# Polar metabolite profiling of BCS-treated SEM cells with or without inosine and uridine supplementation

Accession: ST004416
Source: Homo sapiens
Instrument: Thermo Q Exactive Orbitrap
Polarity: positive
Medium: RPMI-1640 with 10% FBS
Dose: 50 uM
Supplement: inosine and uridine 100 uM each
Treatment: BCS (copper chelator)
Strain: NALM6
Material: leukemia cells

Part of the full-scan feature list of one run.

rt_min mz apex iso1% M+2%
8.55 367.139 3.0e6 - -
8.55 125.000 1.6e6 - -
8.57 184.073 2.9e8 6 1
8.57 130.055 1.7e6 - -
8.57 339.107 1.5e6 - -
8.59 106.050 8.4e6 - -
8.61 216.063 1.0e7 7 -
8.61 76.039 5.3e6 4 -
8.63 118.061 8.5e6 4 -
8.63 110.057 1.6e6 - -
8.65 106.050 1.3e7 4 -
8.65 399.144 7.4e6 16 -
8.65 88.039 1.2e6 - -
8.68 98.984 2.2e6 - -
8.68 688.134 1.7e6 38 -
8.70 527.052 1.8e6 24 12
8.72 162.076 5.2e6 7 -
8.72 76.039 3.9e6 - -
8.72 144.066 1.2e6 - -
8.74 505.069 1.2e8 21 8
8.74 176.103 3.9e6 7 -
8.74 159.076 3.7e6 6 -
8.74 306.075 3.2e6 - -
8.76 508.073 1.8e7 18 9
8.76 139.055 1.5e6 - -
8.78 147.076 3.4e7 - -
8.78 263.087 5.8e6 12 -
8.78 134.045 1.5e6 - -
8.80 173.021 4.7e7 4 1
8.80 410.073 1.3e6 - -
8.82 98.984 1.5e7 - -
8.82 345.034 5.5e6 7 3
8.84 102.055 6.4e6 - -
8.84 140.011 4.7e6 2 -
8.84 195.003 3.8e6 5 -
8.86 184.066 1.7e6 - -
8.86 477.081 1.7e6 - -
8.89 320.074 2.2e6 13 -
8.89 184.066 2.1e6 - -
8.89 130.159 2.0e6 - -
8.91 419.081 1.6e6 19 -
8.93 148.060 9.3e7 - -
8.93 250.092 3.1e6 12 -
8.95 102.055 6.5e6 - -
8.95 489.114 5.3e6 16 -
8.97 275.134 1.2e6 15 -
9.01 245.113 2.5e6 14 -
9.05 147.076 1.5e7 - -
9.05 130.159 2.3e6 11 -
9.07 428.036 5.9e6 11 -
9.09 320.061 1.1e6 15 -
9.11 262.050 2.3e6 6 -
9.12 608.089 3.5e6 22 6
9.12 130.159 2.7e6 - -
9.14 204.087 1.9e6 8 -
9.16 137.046 3.1e6 - -
9.22 166.071 4.5e7 5 -
9.28 360.113 1.6e6 12 -
9.30 120.065 2.9e6 - -
9.30 191.066 1.3e6 - -
9.32 293.097 1.6e7 11 2
9.32 231.097 3.7e6 9 -
9.32 224.076 1.3e6 10 -
9.34 349.054 4.2e7 10 2
9.34 137.046 2.4e7 5 -
9.34 697.100 8.7e6 24 7
9.34 277.139 4.8e6 11 -
9.34 131.053 1.9e6 - -
9.34 275.087 1.9e6 - -
9.37 371.036 2.4e6 - -
9.39 210.061 1.0e7 7 2
9.39 233.027 5.7e6 7 -
9.39 174.040 2.9e6 7 -
9.39 230.066 2.2e6 11 -
9.39 490.073 1.8e6 - -
9.41 192.050 8.6e6 - -
9.41 133.061 2.4e6 - -
9.41 131.034 1.3e6 - -
9.43 365.068 2.1e6 12 -
9.43 142.026 1.8e6 - -
9.43 248.076 1.1e6 - -
9.47 231.011 4.5e6 7 -
9.51 338.341 2.4e6 25 -
9.51 170.092 1.5e6 - -
9.53 263.123 9.2e6 10 -
9.53 226.056 1.1e6 - -
9.62 338.076 1.2e6 13 -
9.66 335.073 1.3e6 10 -
9.70 104.107 6.3e6 6 -
9.76 226.180 1.6e6 - -
9.78 212.095 1.1e7 8 1
9.84 156.077 4.7e6 - -
9.86 321.092 1.7e6 - -
9.86 319.077 1.2e6 - -
9.95 261.071 1.1e6 9 -
9.97 347.058 1.5e6 - -
10.03 342.102 2.0e6 14 -
10.07 148.060 1.4e7 - -
10.07 278.087 4.8e6 11 -
10.07 321.092 2.7e6 - -
10.07 239.066 2.2e6 - -
10.07 231.097 2.1e6 - -
10.07 319.076 2.1e6 - -
10.07 277.102 1.7e6 - -
10.07 322.076 1.5e6 - -
10.07 257.076 1.5e6 - -
10.07 232.081 1.4e6 - -
10.07 260.076 1.3e6 - -
10.07 296.097 1.2e6 - -
10.07 303.082 1.2e6 - -
10.11 231.011 5.9e6 7 2
10.13 136.062 1.7e6 - -
10.13 442.063 1.4e6 14 -
10.15 405.009 2.0e6 9 -
10.15 584.088 1.2e6 20 -
10.15 303.047 1.2e6 9 -
10.19 184.073 3.0e7 - -
10.19 226.056 7.2e6 6 2
10.22 291.129 4.6e6 11 -
10.26 508.003 1.8e7 11 -
10.26 136.062 2.6e6 6 -
10.26 737.993 2.3e6 31 18
10.26 365.082 1.2e6 - -
10.30 529.971 4.3e6 25 17
10.32 570.998 2.2e6 - -
10.34 156.077 3.8e6 - -
10.36 382.078 2.6e6 13 -
10.40 134.045 1.8e6 - -
10.42 177.051 1.8e6 6 -
10.46 166.071 6.5e6 6 -
10.46 165.088 6.0e6 - -
10.46 278.087 4.3e6 12 -
10.46 239.066 2.6e6 - -
10.46 321.092 2.4e6 - -
10.46 231.097 2.3e6 - -
10.46 319.077 2.0e6 - -
10.46 257.077 1.6e6 - -
10.46 275.087 1.4e6 - -
10.46 232.081 1.4e6 - -
10.46 303.082 1.2e6 - -
10.46 249.108 1.1e6 - -
10.55 156.077 5.0e6 - -
10.57 277.103 3.1e6 11 -
10.67 156.077 6.0e6 - -
10.67 242.642 2.6e6 25 -
10.75 231.097 1.7e6 - -
10.75 278.087 1.5e6 - -
10.75 321.092 1.2e6 - -
10.75 239.066 1.1e6 - -
11.00 247.056 1.1e6 8 -
11.08 156.077 7.1e6 - -
11.08 366.066 1.2e6 12 -
11.10 130.050 3.0e6 - -
11.10 262.050 1.2e6 - -
11.12 322.076 1.5e6 13 -
11.16 248.076 4.7e6 10 1
11.18 203.150 1.6e6 9 -
11.20 428.083 1.9e6 - -
11.22 263.087 1.3e6 10 -
11.30 201.039 1.5e6 9 -
11.43 484.975 5.5e6 11 3
11.43 502.002 3.9e6 13 5
11.43 506.943 2.0e6 24 14
11.43 547.972 1.7e6 25 16
11.45 384.077 1.3e6 15 -
11.47 307.077 1.2e6 13 -
11.53 322.992 5.6e6 6 2
11.53 341.003 2.6e6 7 3
11.73 180.087 1.2e6 - -
11.79 483.991 2.8e6 10 4
11.79 361.039 1.4e6 14 -
11.79 166.071 1.1e6 - -
11.92 156.077 4.2e6 - -
11.98 424.101 1.4e6 16 -
12.08 189.160 1.4e6 10 -
12.26 156.077 6.1e6 - -
12.26 165.088 3.5e6 - -
12.28 133.097 3.3e6 6 -
12.28 116.071 2.1e6 5 -
12.46 523.998 5.0e6 12 3
12.48 545.965 1.2e6 27 -
12.50 377.118 1.2e6 15 -
12.65 156.077 4.8e6 - -
12.73 366.066 1.7e6 13 3
12.83 156.077 5.1e6 - -
12.83 165.088 2.9e6 - -
12.95 156.077 5.4e6 - -
13.15 322.076 1.2e7 12 2
13.15 344.058 1.1e7 12 3
13.15 360.032 2.0e6 - -
13.15 665.128 1.9e6 22 7
13.15 246.181 1.3e6 - -
13.15 304.066 1.2e6 13 -
13.25 165.088 3.2e6 - -
13.29 156.077 5.4e6 - -
13.43 130.086 5.3e6 7 -
13.43 147.113 5.3e6 7 1
13.43 155.127 4.7e6 - -
13.43 137.103 2.5e6 - -
13.97 130.097 1.3e6 - -
